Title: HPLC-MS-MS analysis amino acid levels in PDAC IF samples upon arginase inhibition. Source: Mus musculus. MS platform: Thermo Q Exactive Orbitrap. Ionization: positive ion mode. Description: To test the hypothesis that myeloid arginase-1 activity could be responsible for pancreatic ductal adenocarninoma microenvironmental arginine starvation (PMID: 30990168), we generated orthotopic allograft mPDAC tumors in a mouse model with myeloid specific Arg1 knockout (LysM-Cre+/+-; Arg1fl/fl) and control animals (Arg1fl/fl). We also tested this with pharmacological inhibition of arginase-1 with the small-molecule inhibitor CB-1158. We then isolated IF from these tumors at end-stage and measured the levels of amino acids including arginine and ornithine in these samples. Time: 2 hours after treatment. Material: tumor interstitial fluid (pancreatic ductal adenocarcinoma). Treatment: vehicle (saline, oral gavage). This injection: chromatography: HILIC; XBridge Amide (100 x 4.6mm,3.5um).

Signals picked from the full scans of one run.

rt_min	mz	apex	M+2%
3.47	279.1224	2.0e5	-
3.47	478.3728	2.0e5	-
3.47	429.2265	1.8e5	-
3.47	165.0756	1.7e5	-
3.47	147.0650	1.6e5	-
3.47	336.3254	1.6e5	-
3.47	364.3414	1.4e5	-
3.47	262.2010	1.4e5	-
3.47	378.3583	1.3e5	-
3.47	403.3416	1.3e5	-
3.47	457.3487	1.3e5	-
3.47	471.3657	1.2e5	-
3.47	91.0539	1.2e5	-
3.47	263.2367	1.1e5	-
3.47	108.5765	1.1e5	-
3.47	427.2662	1.1e5	-
3.47	370.3308	1.0e5	-
3.47	381.3148	1.0e5	-
3.47	473.3416	8.9e4	-
3.47	330.1456	8.9e4	-
3.47	134.0962	7.8e4	-
3.47	133.1009	6.3e4	-
3.50	299.2575	6.6e5	-
3.50	482.4043	5.6e5	-
3.50	468.3890	5.3e5	-
3.50	474.4140	4.3e5	-
3.50	424.3623	4.2e5	-
3.50	103.8014	4.0e5	-
3.50	459.3067	3.4e5	-
3.50	380.3367	3.0e5	-
3.50	346.3310	2.9e5	-
3.50	253.2523	2.7e5	-
3.50	340.0843	2.6e5	-
3.50	450.3072	2.5e5	-
3.50	443.3330	2.1e5	-
3.50	117.0697	2.1e5	-
3.50	336.3102	1.9e5	-
3.50	388.3414	1.8e5	-
3.50	132.0806	1.7e5	-
3.50	415.5236	1.7e5	-
3.50	429.3180	1.6e5	-
3.50	243.1013	1.5e5	-
3.50	353.2676	1.4e5	-
3.50	97.5789	1.3e5	-
3.50	332.1488	1.2e5	-
3.50	104.0522	1.1e5	-
3.50	127.0388	9.8e4	-
3.50	455.3135	9.8e4	-
3.50	451.1508	9.1e4	-
3.50	409.2348	8.0e4	-
3.52	413.2668	7.0e5	-
3.52	489.3172	4.6e5	-
3.52	108.0579	4.4e5	-
3.52	427.2347	3.8e5	-
3.52	198.0523	3.1e5	-
3.52	265.2524	3.0e5	-
3.52	445.2914	2.7e5	-
3.52	113.2902	2.6e5	-
3.52	107.0853	2.4e5	-
3.52	487.3596	1.8e5	-
3.52	263.1276	1.8e5	-
3.52	457.2454	1.5e5	-
3.52	277.1066	1.3e5	-
3.52	376.3032	1.3e5	-
3.52	369.2391	1.3e5	-
3.52	419.3148	1.2e5	-
3.52	115.0541	1.2e5	-
3.52	108.3088	1.1e5	-
3.52	131.0814	1.1e5	-
3.52	426.3235	1.0e5	-
3.52	129.0543	1.0e5	-
3.52	274.2738	9.4e4	-
3.52	421.2324	9.1e4	-
3.52	105.8980	8.6e4	-
3.52	441.7865	8.3e4	-
3.52	339.1354	8.0e4	-
3.52	319.2837	5.4e4	-
3.54	415.2338	7.0e5	-
3.54	400.3781	6.0e5	-
3.54	339.2889	3.1e5	-
3.54	308.2791	1.5e5	-
3.54	352.3053	1.2e5	-
3.54	419.3721	8.3e4	-
3.54	306.2421	7.9e4	-
3.57	432.2126	7.9e5	-
3.57	397.2923	7.5e5	-
3.57	327.2527	4.8e5	-
3.57	121.0646	4.5e5	-
3.57	436.3992	4.4e5	-
3.57	295.0126	3.5e5	-
3.57	118.0649	3.2e5	-
3.57	257.0570	3.0e5	-
3.57	396.3310	1.7e5	-
3.57	441.3542	1.6e5	-
3.57	484.3833	1.6e5	-
3.57	298.0835	1.6e5	-
3.57	419.2233	1.3e5	-
3.57	440.3573	1.2e5	-
3.57	348.2740	1.0e5	-
3.57	484.3650	1.0e5	-
3.57	159.0802	9.5e4	-
3.57	446.2171	8.1e4	-
3.57	101.0503	7.6e4	-
3.57	113.5411	7.1e4	-
3.59	383.2187	6.7e5	-
3.59	443.2761	5.7e5	-
3.59	315.1100	5.1e5	-
3.59	413.3230	4.6e5	-
3.59	427.3022	4.4e5	79
3.59	133.0645	4.3e5	-
3.59	372.3467	4.2e5	-
3.59	434.3830	4.0e5	-
3.59	356.3516	3.5e5	-
3.59	367.2450	3.4e5	-
3.59	105.0694	2.3e5	-
3.59	405.3202	2.3e5	-
3.59	384.7719	2.1e5	-
3.59	369.1693	2.0e5	-
3.59	320.0653	1.8e5	-
3.59	308.2215	1.8e5	-
3.59	313.2732	1.7e5	-
3.59	300.2894	1.5e5	-
3.59	256.2268	1.3e5	-
3.59	279.0390	1.3e5	-
3.59	432.3666	1.3e5	-
3.59	250.9175	1.3e5	-
3.59	355.1098	1.2e5	-
3.59	102.0337	1.2e5	-
3.59	344.3152	1.2e5	-
3.59	369.2630	1.1e5	-
3.59	96.9217	1.1e5	-
3.59	439.3385	1.1e5	-
3.59	401.2657	1.1e5	-
3.59	163.0751	1.0e5	-
3.59	411.2864	1.0e5	-
3.59	118.3145	9.6e4	-
3.59	442.3346	8.2e4	-
3.59	477.8587	7.4e4	-
3.61	67.0417	3.7e5	-
3.61	464.3576	1.0e5	-
3.61	192.1379	9.7e4	-
3.61	343.1873	8.5e4	-
3.63	438.2971	3.1e5	-
3.63	112.8956	2.0e5	-
3.63	391.3404	1.7e5	-
3.63	441.3284	1.5e5	-
3.63	239.1274	1.3e5	-
3.63	316.2841	1.1e5	-
3.63	414.2844	1.1e5	-
3.63	457.2827	8.9e4	-
3.66	469.1613	7.1e5	-
3.66	418.1856	5.8e5	-
3.66	463.3417	3.3e5	-
3.66	439.1142	2.8e5	-
3.66	376.1748	1.8e5	-
3.66	250.1775	1.8e5	-
3.66	429.2519	9.9e4	-
3.66	420.2865	9.0e4	-
3.66	406.3161	8.7e4	-
3.66	456.3161	8.0e4	-
3.66	176.1133	6.6e4	-
3.68	370.2770	3.2e5	-
3.68	329.1491	3.1e5	-
3.68	288.2529	3.0e5	-
3.68	371.2788	2.8e5	-
3.68	410.2661	2.3e5	-
3.68	401.1588	2.3e5	-
3.68	489.2589	1.5e5	-
3.68	146.1650	1.4e5	-
3.68	84.0573	1.4e5	-
3.68	286.2486	1.3e5	-
3.68	397.1035	9.9e4	-
3.68	369.2742	9.5e4	-
3.68	449.3254	9.2e4	-
3.68	471.3381	7.6e4	-
3.68	447.2006	7.5e4	-
3.68	382.2582	7.4e4	-
3.68	119.0488	5.6e4	-
3.68	330.3363	5.1e4	-
3.70	441.1303	3.8e5	-
3.70	403.1747	3.6e5	-
3.70	316.2113	3.1e5	-
3.70	283.1174	2.3e5	-
3.70	254.2476	1.5e5	-
3.70	266.1516	1.4e5	-
3.70	347.1597	1.3e5	-
3.70	319.2262	1.3e5	-
3.70	407.2299	9.3e4	-
3.70	315.1333	9.1e4	-
3.70	461.2269	9.0e4	-
3.70	252.1359	8.9e4	-
3.70	368.2626	8.2e4	-
3.70	211.1689	8.0e4	-
3.70	151.0864	7.6e4	-
3.70	365.1846	6.9e4	-
3.70	193.1585	6.6e4	-
3.70	381.1587	6.4e4	-
3.70	123.0803	6.1e4	-
3.70	252.1957	5.8e4	-
3.70	240.0653	5.6e4	-
3.70	244.1541	4.8e4	-
3.73	485.3563	3.1e5	-
3.73	419.1693	1.6e5	-
3.73	303.2316	1.5e5	-
3.73	80.9478	9.3e4	-
3.73	295.2263	8.2e4	-
3.73	200.1643	8.1e4	-
3.73	449.3079	6.1e4	-
3.73	146.0187	4.9e4	-
3.73	304.2118	4.7e4	-
3.75	390.0709	1.4e5	-
3.75	240.2320	1.4e5	-
3.75	149.0596	9.0e4	-
3.75	325.2367	8.2e4	-
3.75	431.2662	8.2e4	-
3.75	152.0704	7.5e4	-
3.75	384.2944	5.7e4	-
3.75	412.2899	5.5e4	-
3.75	245.1857	5.0e4	-
3.77	464.3134	3.5e4	-
3.80	212.0915	1.4e5	-
3.80	243.1828	8.0e4	-
3.82	442.3004	4.8e4	-
3.82	245.1382	4.1e4	-
3.82	494.3419	3.6e4	-
3.82	86.0236	3.3e4	-
3.85	90.0913	4.0e5	-
3.85	229.1432	7.8e4	-
3.85	100.0392	4.1e4	-
3.85	472.3283	3.6e4	-
3.88	184.0731	1.7e5	-
3.93	356.1851	1.5e5	-
3.93	264.1803	7.7e4	-
3.93	398.7611	7.5e4	-
3.93	443.3080	7.4e4	-
3.93	108.0573	7.2e4	-
3.93	255.0650	6.7e4	-
3.93	465.3209	6.4e4	-
3.93	279.2315	5.9e4	-
3.93	146.1174	5.0e4	-
3.93	402.3933	4.8e4	-
3.93	421.2946	3.4e4	-
3.93	412.7767	3.4e4	-
3.93	413.2792	3.0e4	-
3.95	72.0808	4.3e5	-
3.95	419.1694	3.3e5	-
3.95	436.1960	2.2e5	-
3.95	212.2007	2.2e5	-
3.95	401.1587	9.7e4	-
3.95	487.3339	7.9e4	-
3.95	251.1853	5.5e4	-
3.95	81.0463	3.4e4	-
3.95	130.0650	3.1e4	-
3.97	330.3362	5.7e5	-
3.97	326.3777	5.0e5	-
3.97	283.1173	9.9e4	-
3.97	354.2630	5.8e4	-
3.97	472.3113	5.0e4	-
3.97	428.2847	4.9e4	-
3.97	493.2401	4.1e4	-
3.97	384.2582	3.8e4	-
3.97	99.0552	3.6e4	-
3.97	449.2137	2.9e4	-
4.00	466.1745	2.8e5	-
4.00	263.2002	1.0e5	-
4.00	414.2873	1.0e5	-
4.00	108.0807	8.0e4	-
4.00	457.1250	7.4e4	-
4.00	223.1075	6.6e4	-
4.00	285.1096	6.5e4	-
4.00	494.4046	5.3e4	-
4.02	313.3210	4.9e5	-
4.02	316.3205	3.8e5	-
4.02	368.4245	3.0e5	-
4.02	436.3006	1.4e5	-
4.02	480.3266	1.1e5	-
4.02	488.3415	8.2e4	-
4.02	269.1358	4.8e4	-
4.02	289.2271	3.4e4	-
4.02	441.1510	3.2e4	-
4.05	172.1330	3.0e5	-
4.05	286.3100	2.0e5	-
4.05	458.3132	1.6e5	-
4.05	401.2286	1.3e5	-
4.05	422.3471	1.1e5	-
4.05	91.0533	9.0e4	-
4.05	401.1924	8.7e4	-
4.05	351.1927	8.2e4	-
4.05	301.1174	7.8e4	-
4.05	375.1925	6.8e4	-
4.05	295.2263	6.3e4	-
4.05	398.2888	6.2e4	-
4.05	137.0708	6.0e4	-
4.05	299.1390	5.8e4	-
4.05	363.2518	5.1e4	-
4.05	444.3160	4.9e4	-
4.05	145.0970	3.9e4	-
4.05	224.0373	3.4e4	-
4.07	270.3153	6.4e5	-
4.07	312.3618	2.9e5	-
4.07	429.2920	2.3e5	-
4.07	407.2790	1.9e5	-
4.07	330.2634	1.9e5	-
4.07	451.3049	1.7e5	-
4.07	430.3005	1.6e5	-
4.07	473.3180	1.6e5	-
4.07	386.2748	1.3e5	-
4.07	394.2589	8.8e4	-
4.09	434.3115	6.4e5	-
4.09	456.4039	5.9e5	-
4.09	431.2391	5.8e5	-
4.09	414.2147	4.7e5	-
4.09	454.3884	3.6e5	-
4.09	96.8021	3.6e5	-
4.09	495.2560	2.5e5	-
4.09	282.2789	2.4e5	-
4.09	474.3258	2.2e5	-
4.09	469.1955	2.1e5	-
4.09	437.1922	1.9e5	-
4.09	242.2840	1.8e5	-
4.09	386.9308	1.8e5	-
4.09	314.3416	1.7e5	-
4.09	451.2294	1.7e5	-
4.09	484.4356	1.6e5	-
4.09	335.2206	1.6e5	-
4.09	215.1752	1.6e5	-
4.09	387.4914	1.5e5	-
4.09	398.2406	1.4e5	-
4.09	89.0589	1.3e5	-
4.09	417.2167	1.3e5	-
4.09	243.0990	1.1e5	-
4.09	318.2786	1.1e5	-
4.09	319.2262	1.1e5	-
4.09	391.1880	1.0e5	-
4.09	407.2026	1.0e5	-
4.09	442.3521	1.0e5	-
4.09	343.1877	1.0e5	-
4.09	106.2909	9.8e4	-
4.09	244.0342	9.7e4	-
4.09	212.1643	9.3e4	-
4.09	348.3251	9.2e4	-
4.09	273.2282	9.2e4	-
4.09	190.1436	9.1e4	-
4.09	317.2107	8.5e4	-
4.09	346.3095	7.5e4	-
4.09	301.2159	6.1e4	-
4.09	60.0810	4.9e4	-
4.09	416.3718	4.0e4	-
4.12	398.3253	7.4e5	-
4.12	372.3100	7.3e5	-
4.12	370.2582	6.6e5	22
4.12	464.3128	5.6e5	-
4.12	302.3048	5.4e5	-
4.12	454.2919	5.2e5	-
4.12	478.2920	5.2e5	-
4.12	480.3083	4.4e5	-
4.12	370.2942	4.1e5	-
4.12	218.9816	3.9e5	-
4.12	228.2683	3.4e5	-
4.12	184.0730	3.4e5	-
4.12	468.3075	3.4e5	-
4.12	396.3099	3.3e5	-
4.12	481.2399	3.2e5	-
4.12	353.2320	3.0e5	-
4.12	301.2844	2.9e5	-
4.12	329.3155	2.8e5	-
4.12	484.2059	2.6e5	-
4.12	437.2138	2.6e5	-
4.12	299.1612	2.4e5	-
4.12	467.2249	2.3e5	-
4.12	343.2951	2.3e5	-
4.12	460.3105	2.3e5	-
4.12	452.3729	2.1e5	-
4.12	423.1981	1.9e5	-
4.12	490.3206	1.9e5	-
4.12	411.2503	1.8e5	-
4.12	246.2061	1.7e5	-
4.12	450.3579	1.6e5	-
4.12	368.2795	1.5e5	-
4.12	430.3895	1.5e5	-
4.12	422.3246	1.5e5	-
4.12	298.2734	1.5e5	-
4.12	446.2954	1.4e5	-
4.12	416.2841	1.4e5	-
4.12	372.3473	1.4e5	-
4.12	446.3243	1.3e5	-
4.12	462.2975	1.3e5	-
4.12	476.3725	1.2e5	-
4.12	402.2684	1.2e5	-
4.12	344.2785	1.1e5	-
4.12	444.2985	1.1e5	-
4.12	358.2427	1.1e5	-
4.12	124.0833	1.1e5	-
4.12	124.9997	1.0e5	-
4.12	457.2825	8.7e4	-
4.12	474.3559	8.0e4	-
4.12	475.2685	8.0e4	-
4.12	328.2325	7.9e4	-
4.12	341.3040	7.8e4	-
4.12	410.1858	6.4e4	-
